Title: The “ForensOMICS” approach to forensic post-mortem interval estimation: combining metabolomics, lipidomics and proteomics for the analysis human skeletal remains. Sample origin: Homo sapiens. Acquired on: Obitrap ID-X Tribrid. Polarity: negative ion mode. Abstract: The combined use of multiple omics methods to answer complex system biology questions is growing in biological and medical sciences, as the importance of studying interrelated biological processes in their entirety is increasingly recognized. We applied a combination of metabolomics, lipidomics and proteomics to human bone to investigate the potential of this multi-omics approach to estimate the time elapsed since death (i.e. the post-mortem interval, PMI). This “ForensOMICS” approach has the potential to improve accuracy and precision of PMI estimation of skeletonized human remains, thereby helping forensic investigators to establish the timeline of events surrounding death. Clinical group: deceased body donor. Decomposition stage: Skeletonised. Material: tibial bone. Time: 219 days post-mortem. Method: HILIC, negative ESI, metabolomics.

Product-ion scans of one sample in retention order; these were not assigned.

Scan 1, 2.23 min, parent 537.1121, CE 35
S [over 20%]: m/z 223.0274, 112.9851, 359.0975, 442.2443, 359.2713, 182.8145
M [5 to 20%]: m/z 388.1459

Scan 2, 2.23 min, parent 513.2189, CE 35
S [over 20%]: m/z 513.2192
M [5 to 20%]: m/z 79.9567, 477.1039, 403.1527, 477.2414, 439.1302
W [up to 5%]: m/z 475.1064, 467.3140, 441.1260, 147.0918, 126.9835, 145.0127, 378.8098, 146.9064

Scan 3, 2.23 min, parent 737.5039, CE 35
S [over 20%]: m/z 691.4990, 448.3522
M [5 to 20%]: m/z 466.3627, 496.3714, 307.7646, 388.9277, 318.6705, 385.2024, 285.2754, 175.8792
W [up to 5%]: m/z 129.0269

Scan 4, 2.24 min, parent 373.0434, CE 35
S [over 20%]: m/z 357.0125, 177.0185, 282.9945, 225.0056, 251.8632, 203.8642, 293.2109, 208.9773, 133.0283, 216.1725, 146.9603, 70.9448, 99.9234, 165.1734, 65.9670

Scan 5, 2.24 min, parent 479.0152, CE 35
S [over 20%]: m/z 435.3459, 427.7312, 244.0734, 379.2659, 439.1440, 460.2829, 151.0475, 284.2329

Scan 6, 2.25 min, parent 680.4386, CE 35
S [over 20%]: m/z 680.4387
M [5 to 20%]: m/z 635.4168, 96.9594
W [up to 5%]: m/z 634.4224, 309.2660, 120.8920, 300.2834, 308.0561, 354.8669, 299.1999, 126.9062, 195.0730

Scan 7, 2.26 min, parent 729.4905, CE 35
S [over 20%]: m/z 729.4949, 693.5208, 450.3719, 468.3820
M [5 to 20%]: m/z 262.1430, 285.7648, 538.7261, 128.9266

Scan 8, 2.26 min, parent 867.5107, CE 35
S [over 20%]: m/z 158.9745, 100.9329, 115.9200, 561.1737, 618.6332, 557.7743, 148.8407, 762.6689, 241.1329, 326.7957, 612.8560, 309.0326, 543.1371, 231.7950, 193.2264, 178.0656
M [5 to 20%]: m/z 157.0175, 116.9091, 115.0767

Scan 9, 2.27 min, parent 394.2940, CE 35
S [over 20%]: m/z 173.4026, 140.3866, 140.3254, 154.2159, 87.3095, 120.7368
M [5 to 20%]: m/z 130.2039, 76.5385, 129.8073, 141.4442, 270.4959

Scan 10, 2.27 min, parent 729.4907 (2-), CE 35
S [over 20%]: m/z 173.4074, 134.9866, 684.4302, 462.2847
M [5 to 20%]: m/z 552.3336, 666.9812, 158.9745, 220.9869, 694.5140, 322.9012, 594.3793, 575.2939, 347.3679, 393.4910, 1010.2083, 283.8851, 470.6616, 154.0156, 209.7084, 159.5512, 228.9211, 198.1063, 136.4335, 149.2780, 148.4161, 136.7479

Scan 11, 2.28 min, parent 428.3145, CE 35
S [over 20%]: m/z 428.3150, 164.0709
M [5 to 20%]: m/z 216.1552, 86.0045

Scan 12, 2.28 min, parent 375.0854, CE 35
S [over 20%]: m/z 375.0856, 360.0623
M [5 to 20%]: m/z 359.0539, 102.9561
W [up to 5%]: m/z 205.8785
